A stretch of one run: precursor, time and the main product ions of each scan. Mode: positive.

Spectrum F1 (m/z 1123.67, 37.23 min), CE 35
(994.58,10);(995.61,5);(1065.64,100);(1066.64,69);(1067.76,20);(1105.63,25);(1106.68,15);(1107.70,6)

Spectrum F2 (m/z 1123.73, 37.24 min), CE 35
(994.65,6);(995.64,4);(1037.65,4);(1065.64,100);(1066.65,58);(1067.71,17);(1105.64,24);(1106.65,13);(1107.67,5)

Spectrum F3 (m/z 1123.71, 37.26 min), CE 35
(994.49,9);(995.52,5);(1065.60,100);(1066.61,69);(1067.64,20);(1105.70,23);(1106.68,17);(1107.65,5)

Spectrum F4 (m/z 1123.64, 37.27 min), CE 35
(994.62,8);(1065.59,100);(1066.60,67);(1067.73,18);(1105.65,22);(1106.68,15);(1107.62,5)

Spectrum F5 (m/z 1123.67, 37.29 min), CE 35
(994.57,8);(995.67,5);(1065.69,100);(1066.65,65);(1067.64,20);(1095.77,4);(1105.65,22);(1106.69,17);(1107.69,5)

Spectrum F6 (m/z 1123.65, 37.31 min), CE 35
(994.60,8);(1037.66,5);(1065.67,100);(1066.64,58);(1067.64,20);(1105.66,25);(1106.66,17);(1107.68,5)

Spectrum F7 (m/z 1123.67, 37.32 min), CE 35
(994.54,7);(995.64,5);(1037.67,5);(1065.60,100);(1066.59,57);(1067.60,22);(1105.64,22);(1106.63,17);(1107.71,6)

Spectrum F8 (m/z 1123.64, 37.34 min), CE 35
(994.62,7);(1065.64,100);(1066.65,59);(1067.75,17);(1105.65,23);(1106.67,16);(1107.70,5)

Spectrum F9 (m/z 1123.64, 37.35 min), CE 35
(994.53,9);(1065.67,100);(1066.63,54);(1067.70,18);(1105.70,21);(1106.67,14);(1107.69,7)

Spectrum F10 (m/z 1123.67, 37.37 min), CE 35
(994.55,6);(995.57,5);(1065.67,100);(1066.63,57);(1067.59,16);(1105.66,23);(1106.67,14);(1107.69,4)

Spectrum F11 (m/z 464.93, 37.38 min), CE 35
(303.13,100)

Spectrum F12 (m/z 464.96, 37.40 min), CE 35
(303.12,100)

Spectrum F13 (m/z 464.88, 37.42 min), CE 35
(303.09,100)

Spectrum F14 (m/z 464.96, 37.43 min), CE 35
(303.06,100);(304.08,6)

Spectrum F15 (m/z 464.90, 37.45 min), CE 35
(303.07,100)

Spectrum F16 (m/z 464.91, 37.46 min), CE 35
(303.08,100);(304.12,4)

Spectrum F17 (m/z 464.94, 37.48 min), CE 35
(303.08,100);(304.05,4)

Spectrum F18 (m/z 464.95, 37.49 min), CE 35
(303.09,100)

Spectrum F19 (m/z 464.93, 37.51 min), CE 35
(303.07,100);(304.11,4)

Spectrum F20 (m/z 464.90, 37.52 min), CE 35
(303.07,100)

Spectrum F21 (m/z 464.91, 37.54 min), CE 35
(303.10,100)

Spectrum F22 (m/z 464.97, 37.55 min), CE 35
(303.15,100);(304.13,6)

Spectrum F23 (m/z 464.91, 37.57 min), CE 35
(303.09,100)

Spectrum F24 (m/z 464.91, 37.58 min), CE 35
(303.14,100)

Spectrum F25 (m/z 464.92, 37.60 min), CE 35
(303.13,100);(304.10,4)

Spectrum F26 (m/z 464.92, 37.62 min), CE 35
(303.07,100);(304.01,5)

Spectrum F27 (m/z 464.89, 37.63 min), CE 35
(303.08,100)

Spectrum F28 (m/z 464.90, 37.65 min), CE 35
(303.10,100)

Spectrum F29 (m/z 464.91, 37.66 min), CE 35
(303.07,100)

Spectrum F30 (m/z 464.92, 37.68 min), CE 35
(303.11,100)

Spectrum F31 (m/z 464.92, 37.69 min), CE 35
(303.13,100)

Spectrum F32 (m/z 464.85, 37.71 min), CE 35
(303.12,100)

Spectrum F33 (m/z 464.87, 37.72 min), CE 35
(303.13,100)

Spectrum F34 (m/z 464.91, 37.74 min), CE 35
(303.14,100)

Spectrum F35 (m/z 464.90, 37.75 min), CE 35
(303.08,100)

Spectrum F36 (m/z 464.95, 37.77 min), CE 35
(303.14,100)

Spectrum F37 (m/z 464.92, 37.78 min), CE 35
(303.07,100)

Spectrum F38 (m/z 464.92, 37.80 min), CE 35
(303.06,100)

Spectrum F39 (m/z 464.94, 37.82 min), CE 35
(303.08,100)

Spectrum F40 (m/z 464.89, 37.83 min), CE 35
(303.09,100)

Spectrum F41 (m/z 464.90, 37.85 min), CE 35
(303.13,100)

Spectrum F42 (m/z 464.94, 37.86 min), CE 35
(303.11,100)

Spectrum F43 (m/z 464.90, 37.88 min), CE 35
(303.11,100)

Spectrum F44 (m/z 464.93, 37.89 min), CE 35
(303.11,100);(304.13,5)

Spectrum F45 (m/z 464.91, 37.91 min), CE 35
(303.09,100)

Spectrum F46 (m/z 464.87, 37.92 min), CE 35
(303.10,100)

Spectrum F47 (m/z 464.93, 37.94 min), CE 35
(303.10,100)

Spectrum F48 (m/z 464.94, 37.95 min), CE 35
(303.12,100)

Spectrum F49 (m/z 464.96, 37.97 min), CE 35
(303.15,100)

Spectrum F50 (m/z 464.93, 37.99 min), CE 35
(303.15,100)

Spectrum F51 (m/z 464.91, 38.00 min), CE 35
(303.06,100)

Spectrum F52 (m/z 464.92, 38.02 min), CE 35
(303.10,100)

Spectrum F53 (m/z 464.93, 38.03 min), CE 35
(303.13,100)

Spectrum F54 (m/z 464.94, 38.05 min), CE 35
(303.13,100)

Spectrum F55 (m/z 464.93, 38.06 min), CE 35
(303.13,100)

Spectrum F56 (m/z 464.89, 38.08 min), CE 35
(303.08,100)

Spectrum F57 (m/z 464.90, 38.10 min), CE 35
(303.11,100)

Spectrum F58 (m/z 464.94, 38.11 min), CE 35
(303.07,100)

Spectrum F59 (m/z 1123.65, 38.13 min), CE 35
(994.56,8);(995.60,5);(1065.63,100);(1066.63,62);(1067.62,23);(1105.67,23);(1106.64,17);(1107.61,5)

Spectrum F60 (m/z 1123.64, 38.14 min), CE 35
(994.63,8);(1037.63,4);(1065.63,100);(1066.63,63);(1067.73,19);(1105.66,25);(1106.64,15);(1107.69,6)

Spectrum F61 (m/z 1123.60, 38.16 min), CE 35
(994.61,7);(995.63,4);(1065.63,100);(1066.62,58);(1067.60,17);(1105.65,21);(1106.67,14);(1107.72,4)

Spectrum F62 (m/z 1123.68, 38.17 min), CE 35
(994.56,9);(995.62,5);(1065.63,100);(1066.65,61);(1067.74,20);(1105.66,22);(1106.66,14);(1107.78,5)

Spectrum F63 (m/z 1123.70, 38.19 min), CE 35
(994.60,6);(995.57,5);(1065.65,100);(1066.64,58);(1067.61,20);(1105.66,25);(1106.66,15);(1107.65,5)

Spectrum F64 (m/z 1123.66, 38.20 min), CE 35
(994.59,6);(995.56,6);(1065.61,100);(1066.57,69);(1067.69,24);(1105.66,27);(1106.66,15);(1107.75,7)

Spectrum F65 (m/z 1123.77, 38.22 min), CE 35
(994.54,7);(995.56,5);(1037.64,4);(1065.64,100);(1066.63,59);(1067.75,22);(1105.69,22);(1106.68,14);(1107.74,6)

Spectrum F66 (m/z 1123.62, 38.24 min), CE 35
(994.59,8);(1037.70,4);(1065.62,100);(1066.64,60);(1067.73,20);(1105.62,25);(1106.65,14);(1107.62,4)

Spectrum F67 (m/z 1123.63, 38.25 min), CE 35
(994.54,7);(995.56,5);(1065.62,100);(1066.66,59);(1067.69,16);(1105.66,22);(1106.70,15);(1107.71,4)

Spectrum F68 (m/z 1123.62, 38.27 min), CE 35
(994.57,8);(995.54,6);(1065.64,100);(1066.63,60);(1067.59,18);(1105.63,24);(1106.69,15);(1107.68,6)

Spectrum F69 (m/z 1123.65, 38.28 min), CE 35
(994.63,7);(995.58,4);(1065.64,100);(1066.63,61);(1067.57,19);(1105.64,27);(1106.63,15);(1107.62,6)

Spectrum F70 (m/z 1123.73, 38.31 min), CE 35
(994.60,7);(1065.65,100);(1066.66,67);(1067.65,23);(1105.67,24);(1106.70,18);(1107.74,5)

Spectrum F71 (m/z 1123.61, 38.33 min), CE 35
(994.52,8);(995.54,4);(1065.63,100);(1066.69,66);(1067.71,18);(1105.66,21);(1106.68,15);(1107.67,5)

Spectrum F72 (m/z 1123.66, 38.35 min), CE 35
(994.57,7);(1065.67,100);(1066.66,63);(1067.74,19);(1095.60,4);(1105.69,23);(1106.69,15);(1107.77,4)

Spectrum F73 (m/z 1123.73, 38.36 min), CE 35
(994.48,9);(995.56,4);(1065.64,100);(1066.65,63);(1067.70,21);(1105.66,23);(1106.65,17);(1107.77,6)

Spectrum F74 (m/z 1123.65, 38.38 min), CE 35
(994.60,6);(995.60,4);(1065.67,100);(1066.65,57);(1067.78,15);(1105.75,22);(1106.69,12);(1107.61,5)

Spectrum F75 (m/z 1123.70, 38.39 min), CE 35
(994.68,7);(995.62,6);(1065.60,100);(1066.60,62);(1067.72,19);(1105.65,23);(1106.70,16);(1107.67,4)

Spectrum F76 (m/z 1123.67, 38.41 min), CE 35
(994.52,7);(995.64,6);(1065.64,100);(1066.63,60);(1067.61,18);(1105.67,26);(1106.71,16);(1107.81,5)

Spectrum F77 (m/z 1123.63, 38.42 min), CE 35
(994.59,6);(995.58,4);(1065.64,100);(1066.63,58);(1067.64,16);(1105.61,23);(1106.65,16);(1107.76,5)

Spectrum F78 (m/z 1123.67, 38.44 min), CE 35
(994.59,7);(1065.64,100);(1066.63,63);(1067.62,18);(1105.68,22);(1106.65,16);(1107.76,4)

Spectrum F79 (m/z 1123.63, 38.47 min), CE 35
(994.63,7);(995.61,5);(1065.65,100);(1066.67,62);(1067.78,19);(1105.71,23);(1106.68,18);(1107.71,5)

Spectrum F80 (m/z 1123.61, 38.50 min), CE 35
(994.57,8);(995.66,5);(1065.62,100);(1066.66,68);(1067.72,21);(1105.64,29);(1106.71,15);(1107.68,5)

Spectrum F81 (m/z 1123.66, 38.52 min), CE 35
(994.60,9);(995.62,4);(1065.60,100);(1066.63,58);(1067.63,19);(1105.62,23);(1106.71,12);(1107.69,5)

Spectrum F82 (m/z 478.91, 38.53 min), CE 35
(317.14,100)

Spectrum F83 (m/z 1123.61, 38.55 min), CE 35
(994.54,6);(995.56,4);(1037.67,4);(1065.62,100);(1066.65,63);(1067.70,17);(1105.68,25);(1106.66,14);(1107.65,5)

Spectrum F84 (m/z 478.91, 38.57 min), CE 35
(317.12,100)

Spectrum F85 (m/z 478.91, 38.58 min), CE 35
(317.08,100)

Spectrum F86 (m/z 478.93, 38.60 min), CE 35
(317.08,100)

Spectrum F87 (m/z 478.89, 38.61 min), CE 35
(317.17,100)

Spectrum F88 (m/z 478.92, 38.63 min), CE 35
(317.07,100)

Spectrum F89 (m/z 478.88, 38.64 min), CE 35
(317.08,100)

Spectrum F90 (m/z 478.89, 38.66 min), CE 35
(317.08,100)

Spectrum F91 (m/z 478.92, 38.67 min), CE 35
(317.08,100)

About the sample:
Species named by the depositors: Lotus japonicus
Acquired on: LTQ-FT (Thermo Fisher Scientific)
Run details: organism: Lotus japonicus; tissue: flower; ecotype: B-129
Dataset: Metabolic profiling of flavonoids in Lotus japonicus
Accession: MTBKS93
